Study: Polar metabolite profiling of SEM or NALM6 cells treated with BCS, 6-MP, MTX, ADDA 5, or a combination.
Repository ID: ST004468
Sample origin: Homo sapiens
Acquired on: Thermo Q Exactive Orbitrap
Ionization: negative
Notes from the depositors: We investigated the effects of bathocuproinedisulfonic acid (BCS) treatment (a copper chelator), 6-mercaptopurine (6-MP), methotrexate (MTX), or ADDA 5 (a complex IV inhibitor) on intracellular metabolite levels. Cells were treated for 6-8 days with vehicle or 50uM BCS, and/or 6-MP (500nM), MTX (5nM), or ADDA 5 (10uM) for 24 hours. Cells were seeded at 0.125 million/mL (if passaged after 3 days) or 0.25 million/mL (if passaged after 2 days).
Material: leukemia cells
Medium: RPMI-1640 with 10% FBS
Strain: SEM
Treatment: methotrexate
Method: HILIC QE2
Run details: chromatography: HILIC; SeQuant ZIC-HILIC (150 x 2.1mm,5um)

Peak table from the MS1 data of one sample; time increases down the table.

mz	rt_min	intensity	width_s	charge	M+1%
134.050	2.45	1.3e6	4	-	-
141.984	2.45	1.1e6	6	-	-
491.106	2.45	1.1e6	3	1	14
181.063	2.45	1.1e6	6	-	-
117.047	2.45	1.1e6	6	-	-
139.052	2.45	1.0e6	6	-	-
267.099	2.45	9.8e5	3	1	14
129.057	2.45	9.6e5	6	-	-
279.992	2.45	9.4e5	4	-	-
518.051	2.45	9.2e5	6	-	-
111.058	2.45	9.0e5	6	-	-
123.021	2.45	8.1e5	6	-	-
119.026	2.45	7.2e5	9	-	-
168.014	2.45	4.7e5	32	-	-
146.037	2.45	4.5e5	10	-	-
172.053	2.45	4.2e5	6	-	-
339.084	2.45	4.2e5	4	-	-
157.088	2.45	3.9e5	7	-	-
153.032	2.45	3.9e5	7	-	-
128.994	2.45	3.8e5	6	-	-
108.046	2.45	3.5e5	4	-	-
497.093	2.45	3.1e5	5	1	27
174.068	2.45	2.9e5	19	-	-
188.059	2.45	2.7e5	6	-	-
153.068	2.45	2.6e5	6	-	-
176.084	2.45	2.6e5	9	-	-
207.078	2.45	2.5e5	12	-	-
88.988	2.45	2.5e5	25	-	-
259.033	2.45	2.4e5	5	-	-
507.101	2.45	2.1e5	3	1	43
185.988	2.45	2.1e5	24	-	-
661.057	2.47	3.8e5	6	1	24
584.111	2.47	2.6e5	7	1	26
253.047	2.60	9.9e5	3	-	-
591.159	2.60	6.2e5	3	1	25
122.008	2.60	3.3e5	6	-	-
183.996	2.60	2.6e5	13	-	-
337.991	2.60	2.4e5	13	1	10
117.021	2.62	3.1e5	7	-	-
94.030	2.62	3.1e5	6	-	-
91.022	2.65	4.8e5	28	-	-
167.084	2.65	3.0e5	13	-	-
93.046	2.65	2.4e5	6	-	-
290.990	2.67	3.0e5	10	-	-
222.982	2.72	1.0e6	3	1	7
136.055	2.72	7.1e5	9	-	-
134.050	2.72	2.5e5	7	-	-
205.062	2.72	2.4e5	19	-	-
235.073	2.72	2.0e5	12	-	-
135.053	2.79	6.9e5	12	-	-
83.014	2.79	5.2e5	9	-	-
310.003	2.79	3.9e5	3	1	14
135.099	2.79	3.8e5	6	-	-
107.037	2.87	2.5e6	6	-	-
91.030	2.87	1.8e6	10	-	-
148.053	2.87	1.7e6	6	-	-
132.058	2.87	1.6e6	10	-	-
122.037	2.87	1.5e6	6	-	-
121.053	2.87	1.5e6	6	-	-
134.038	2.87	1.4e6	6	-	-
124.053	2.87	1.3e6	6	-	-
95.025	2.87	1.3e6	10	-	-
145.053	2.87	1.3e6	6	-	-
163.064	2.87	1.3e6	6	-	-
136.053	2.87	1.2e6	6	-	-
98.025	2.87	1.2e6	21	-	-
111.021	2.87	1.1e6	6	-	-
120.058	2.87	1.1e6	6	-	-
110.037	2.87	1.1e6	6	-	-
130.042	2.87	1.0e6	6	-	-
82.041	2.87	1.0e6	6	-	-
125.037	2.87	1.0e6	6	-	-
131.038	2.87	1.0e6	6	-	-
107.026	2.87	9.2e5	6	-	-
255.233	2.87	9.1e5	16	-	-
119.026	2.87	8.5e5	7	-	-
118.043	2.87	8.4e5	6	-	-
99.020	2.87	8.3e5	6	-	-
150.068	2.87	8.1e5	9	-	-
133.053	2.87	8.1e5	6	-	-
247.073	2.87	8.1e5	6	-	-
139.053	2.87	7.9e5	10	-	-
96.009	2.87	7.5e5	10	-	-
175.064	2.87	7.3e5	6	-	-
135.063	2.87	7.3e5	10	-	-
162.069	2.87	7.1e5	7	-	-
153.068	2.87	7.0e5	24	-	-
552.093	2.87	7.0e5	10	1	23
92.025	2.87	7.0e5	30	-	-
171.069	2.87	6.8e5	6	-	-
113.037	2.87	6.8e5	6	-	-
105.047	2.87	6.8e5	19	-	-
159.069	2.87	6.7e5	6	-	-
147.069	2.87	6.6e5	6	-	-
123.021	2.87	6.6e5	6	-	-
164.048	2.87	6.5e5	6	-	-
157.053	2.87	6.5e5	6	-	-
97.041	2.87	6.2e5	6	-	-
108.021	2.87	6.1e5	6	-	-
302.061	2.87	5.9e5	6	-	-
338.100	2.87	5.9e5	13	-	-
166.063	2.87	5.8e5	6	-	-
149.048	2.87	5.7e5	6	-	-
150.032	2.87	5.6e5	6	-	-
272.050	2.87	5.4e5	6	1	13
160.053	2.87	5.2e5	7	-	-
114.021	2.87	5.1e5	10	-	-
161.048	2.87	5.0e5	6	-	-
177.079	2.87	5.0e5	6	-	-
111.058	2.87	4.9e5	12	-	-
138.032	2.87	4.6e5	6	-	-
189.079	2.87	4.6e5	6	-	-
88.004	2.87	4.6e5	21	-	-
261.937	2.87	4.6e5	6	-	-
138.068	2.87	4.6e5	10	-	-
242.177	2.87	4.5e5	6	-	-
112.042	2.87	4.4e5	15	-	-
153.032	2.87	4.4e5	10	-	-
187.063	2.87	4.3e5	6	-	-
165.032	2.87	4.3e5	21	-	-
140.048	2.87	4.1e5	4	-	-
144.058	2.87	4.1e5	6	-	-
174.068	2.87	4.0e5	7	-	-
178.063	2.87	4.0e5	9	-	-
176.048	2.87	4.0e5	6	-	-
135.022	2.87	3.9e5	6	-	-
94.030	2.87	3.9e5	22	-	-
179.058	2.87	3.9e5	4	-	-
146.037	2.87	3.9e5	6	-	-
127.053	2.87	3.8e5	6	-	-
191.058	2.87	3.6e5	6	-	-
591.159	2.87	3.6e5	6	-	-
108.058	2.87	3.5e5	6	-	-
173.048	2.87	3.3e5	6	-	-
202.074	2.87	3.3e5	6	-	-
186.079	2.87	3.3e5	10	-	-
260.050	2.87	3.2e5	6	-	-
205.074	2.87	3.2e5	4	-	-
257.981	2.87	3.1e5	5	-	-
216.089	2.87	3.1e5	6	-	-
274.002	2.87	3.1e5	3	-	-
155.047	2.87	3.0e5	4	-	-
140.037	2.87	3.0e5	19	-	-
173.084	2.87	2.9e5	4	-	-
127.016	2.87	2.8e5	6	-	-
353.100	2.87	2.8e5	6	-	-
88.988	2.87	2.7e5	12	-	-
201.079	2.87	2.7e5	4	-	-
210.042	2.87	2.7e5	7	-	-
172.064	2.87	2.6e5	7	-	-
290.061	2.87	2.6e5	6	-	-
151.011	2.87	2.6e5	16	-	-
190.074	2.87	2.6e5	6	-	-
96.057	2.87	2.5e5	6	-	-
414.945	2.87	2.5e5	6	-	-
245.972	2.87	2.4e5	6	-	-
93.046	2.87	2.4e5	21	-	-
190.063	2.87	2.4e5	6	-	-
160.064	2.87	2.3e5	4	-	-
206.058	2.87	2.3e5	7	-	-
134.074	2.87	2.3e5	9	-	-
177.068	2.87	2.3e5	6	-	-
184.063	2.87	2.2e5	19	-	-
266.013	2.87	2.2e5	6	-	-
176.084	2.87	2.2e5	12	-	-
112.006	2.87	2.2e5	16	-	-
263.067	2.87	2.2e5	10	-	-
198.079	2.87	2.1e5	10	-	-
268.073	2.87	2.1e5	10	-	-
139.016	2.87	2.0e5	4	-	-
163.053	2.89	2.6e6	12	1	8
121.001	2.89	2.4e6	13	-	-
123.058	2.89	2.2e6	19	-	-
193.063	2.89	1.7e6	12	1	9
164.990	2.89	1.5e6	12	-	-
219.078	2.89	9.9e5	21	-	-
138.003	2.89	8.9e5	7	-	-
204.079	2.89	8.6e5	7	-	-
211.073	2.89	7.9e5	10	-	-
126.013	2.89	6.5e5	15	-	-
522.083	2.89	5.5e5	11	1	25
161.991	2.89	5.0e5	12	-	-
135.053	2.89	4.9e5	6	-	-
820.574	2.89	4.8e5	22	-	-
155.994	2.89	4.7e5	13	-	-
149.073	2.89	4.6e5	7	-	-
191.047	2.89	3.5e5	22	-	-
135.099	2.89	2.6e5	10	-	-
166.055	2.89	2.6e5	22	-	-
175.052	2.89	2.6e5	6	-	-
181.015	2.89	2.4e5	22	-	-
128.010	2.89	2.4e5	12	-	-
135.065	2.89	2.2e5	12	-	-
212.057	2.89	2.2e5	18	-	-
164.084	2.89	2.2e5	28	-	-
410.960	2.91	2.5e5	10	-	-
413.942	2.92	1.4e6	6	-	-
461.041	2.92	5.1e5	6	1	19
223.986	2.92	2.3e5	6	-	-
144.032	2.94	5.1e5	15	-	-
84.009	2.94	4.2e5	18	-	-
222.982	2.97	2.8e6	7	-	-
150.003	2.97	1.8e6	13	-	-
87.009	2.97	1.2e6	13	-	-
170.010	2.97	9.6e5	12	-	-
446.971	2.97	8.4e5	10	1	22
253.047	2.97	5.1e5	7	-	-
220.019	2.97	4.7e5	7	-	-
101.061	2.97	2.4e5	24	-	-
415.937	2.97	2.4e5	9	-	-
181.063	2.99	2.2e6	21	1	8
397.947	2.99	1.9e6	7	-	-
175.026	2.99	9.8e5	28	-	-
147.021	2.99	8.7e5	19	-	-
155.002	2.99	7.0e5	27	-	-
122.008	2.99	6.9e5	12	-	-
137.073	2.99	6.1e5	12	-	-
353.050	2.99	5.1e5	10	1	24
136.995	2.99	4.8e5	12	-	-
265.029	2.99	3.5e5	4	-	-
295.040	2.99	2.4e5	4	-	-
577.090	2.99	2.2e5	6	1	34
548.062	2.99	2.1e5	13	-	-
100.040	3.02	1.7e6	12	-	-
106.997	3.02	2.3e5	16	-	-
90.010	3.04	3.5e5	4	-	-
138.003	3.07	1.4e6	6	-	-
136.053	3.07	1.0e6	12	-	-
152.048	3.07	8.8e5	19	-	-
209.003	3.07	5.4e5	12	-	-
147.069	3.07	5.3e5	6	-	-
166.063	3.07	4.7e5	6	-	-
164.048	3.07	4.7e5	6	-	-
120.022	3.07	4.3e5	13	-	-
150.032	3.07	4.1e5	12	-	-
146.074	3.07	3.7e5	6	-	-
161.048	3.07	3.6e5	6	-	-
178.063	3.07	3.5e5	6	-	-
138.032	3.07	3.3e5	12	-	-
135.022	3.07	3.0e5	6	-	-
176.048	3.07	3.0e5	6	-	-
191.059	3.07	2.9e5	6	-	-
140.048	3.07	2.8e5	12	-	-
201.079	3.07	2.4e5	4	-	-
397.947	3.09	2.4e6	3	1	14
121.031	3.09	2.1e6	22	-	-
366.971	3.09	1.8e6	3	-	-
339.030	3.09	1.5e6	7	1	13
413.942	3.09	6.7e5	3	-	-
442.933	3.09	5.8e5	3	-	-
407.002	3.09	4.6e5	3	1	21
192.031	3.09	3.4e5	13	-	-
116.037	3.09	3.3e5	15	-	-
117.021	3.09	2.7e5	19	-	-
236.068	3.09	2.5e5	25	-	-
512.062	3.09	2.5e5	4	-	-
76.970	3.09	2.5e5	24	-	-
198.042	3.09	2.1e5	21	-	-
526.132	3.09	2.0e5	7	1	10
96.960	3.11	4.9e5	6	-	-
222.982	3.16	2.3e6	3	-	-
253.047	3.16	5.4e5	4	-	-
399.942	3.21	2.6e5	4	1	7
449.012	3.21	2.6e5	11	-	-
222.982	3.24	2.4e6	4	-	-
378.988	3.24	2.1e6	6	1	14
397.947	3.24	2.0e6	4	-	-
209.058	3.24	1.7e6	22	-	-
490.881	3.24	1.2e6	6	-	-
446.972	3.24	6.5e5	10	-	-
126.970	3.24	5.9e5	10	-	-
259.984	3.24	5.3e5	6	-	-
396.999	3.24	4.3e5	10	1	15
367.971	3.24	3.9e5	7	1	12
322.980	3.24	3.7e5	6	-	-
194.012	3.24	3.1e5	10	-	-
340.014	3.24	2.7e5	3	-	-
220.019	3.24	2.6e5	3	-	-
202.037	3.24	2.2e5	6	-	-
392.986	3.24	2.0e5	6	-	-
107.026	3.26	4.6e5	7	-	-
107.045	3.26	4.6e5	6	-	-
366.979	3.28	3.8e5	6	-	-
256.047	3.34	2.5e6	3	-	-
222.982	3.34	1.7e6	3	-	-
397.947	3.34	8.8e5	3	-	-
222.982	3.39	2.2e6	3	1	10
237.052	3.39	1.1e6	3	-	-
153.994	3.39	6.5e5	4	-	-
253.047	3.39	4.2e5	3	-	-
191.021	3.39	2.9e5	6	-	-
212.057	3.39	2.8e5	13	-	-
83.014	3.39	2.6e5	6	-	-
322.980	3.43	2.4e6	3	1	12
222.982	3.43	2.2e6	4	-	-
490.881	3.43	1.9e6	3	1	16
397.947	3.43	1.5e6	3	1	13
147.021	3.43	9.9e5	26	-	-
111.021	3.43	8.8e5	7	-	-
161.990	3.43	8.1e5	7	-	-
396.999	3.43	7.9e5	9	-	-
107.026	3.43	6.6e5	6	-	-
392.986	3.43	6.3e5	3	-	-
122.008	3.43	6.1e5	10	-	-
442.932	3.43	6.1e5	3	-	-
90.010	3.43	5.6e5	9	-	-
462.899	3.43	5.3e5	3	-	-
96.009	3.43	4.7e5	7	-	-
449.012	3.43	4.4e5	3	-	-
161.048	3.43	3.3e5	7	-	-
84.009	3.43	2.9e5	6	-	-
138.032	3.43	2.9e5	7	-	-
545.044	3.43	2.6e5	14	-	-
197.058	3.43	2.5e5	9	-	-
72.993	3.43	2.4e5	6	-	-
257.030	3.43	2.4e5	3	-	-
230.068	3.43	2.4e5	3	-	-
93.009	3.43	2.3e5	7	-	-
370.930	3.43	2.2e5	4	-	-
165.998	3.43	2.1e5	7	-	-
151.995	3.43	2.1e5	12	-	-
179.996	3.46	1.2e6	18	-	-
290.979	3.48	2.7e6	22	1	18
135.031	3.48	1.4e6	15	-	-
443.095	3.48	9.7e5	4	1	14
287.997	3.48	7.2e5	15	1	15
183.984	3.48	5.3e5	17	-	-
441.079	3.48	5.0e5	8	-	-
175.052	3.48	4.6e5	22	-	-
226.019	3.48	4.5e5	12	-	-
223.073	3.48	3.9e5	3	-	-
206.094	3.48	3.6e5	16	-	-
166.056	3.48	3.5e5	19	-	-
341.100	3.48	3.4e5	8	-	-
250.018	3.48	3.3e5	16	-	-
371.110	3.48	3.0e5	10	-	-
177.998	3.48	2.8e5	15	-	-
311.089	3.48	2.6e5	4	-	-
131.063	3.48	2.4e5	12	-	-
337.980	3.48	2.3e5	24	-	-
265.083	3.48	2.2e5	4	-	-
293.176	3.48	2.1e5	10	-	-
89.024	3.51	9.3e5	15	-	-
186.005	3.51	8.3e5	12	-	-
117.021	3.51	7.8e5	10	-	-
161.010	3.51	5.2e5	9	-	-
260.923	3.51	4.9e5	9	-	-
141.021	3.51	4.1e5	28	-	-
74.025	3.51	4.0e5	42	-	-
123.021	3.51	3.7e5	16	-	-
182.047	3.51	2.8e5	16	-	-
186.079	3.51	2.5e5	13	-	-
76.970	3.51	2.5e5	13	-	-
151.053	3.53	2.9e6	20	-	-
121.042	3.53	2.5e6	68	-	-
107.037	3.53	1.7e6	6	-	-
148.053	3.53	1.4e6	13	-	-
124.053	3.53	1.2e6	20	-	-
120.058	3.53	1.2e6	13	-	-
122.037	3.53	1.1e6	7	-	-
193.063	3.53	9.7e5	22	-	-
145.053	3.53	9.5e5	13	-	-
134.037	3.53	9.1e5	15	-	-
133.053	3.53	8.9e5	19	-	-
163.064	3.53	8.4e5	15	-	-
119.027	3.53	6.4e5	9	-	-
131.038	3.53	6.4e5	13	-	-
110.026	3.53	6.3e5	35	-	-
157.053	3.53	5.9e5	13	-	-
175.064	3.53	5.8e5	13	-	-
139.053	3.53	5.6e5	15	-	-
86.025	3.53	5.1e5	22	-	-
107.045	3.53	4.9e5	13	-	-
189.079	3.53	4.7e5	13	-	-
183.078	3.53	4.7e5	13	-	-
108.021	3.53	4.6e5	7	-	-
138.069	3.53	4.3e5	7	-	-
146.074	3.53	4.2e5	12	-	-
114.021	3.53	4.2e5	9	-	-
161.037	3.53	4.0e5	22	-	-
152.037	3.53	3.9e5	69	-	-
166.063	3.53	3.8e5	12	-	-
179.058	3.53	3.8e5	4	-	-
216.934	3.53	3.8e5	12	-	-
174.068	3.53	3.7e5	6	-	-
150.032	3.53	3.7e5	7	-	-
167.047	3.53	3.5e5	31	-	-
88.004	3.53	3.3e5	28	-	-
127.053	3.53	3.3e5	6	-	-
177.079	3.53	3.1e5	12	-	-
187.064	3.53	3.0e5	10	-	-
96.960	3.53	2.9e5	9	-	-
87.045	3.53	2.8e5	9	-	-
94.030	3.53	2.6e5	6	-	-
152.984	3.53	2.5e5	9	-	-
110.046	3.53	2.4e5	13	-	-
135.021	3.53	2.3e5	15	-	-
198.079	3.53	2.1e5	10	-	-
124.042	3.53	2.0e5	15	-	-
124.993	3.56	2.7e6	17	-	-
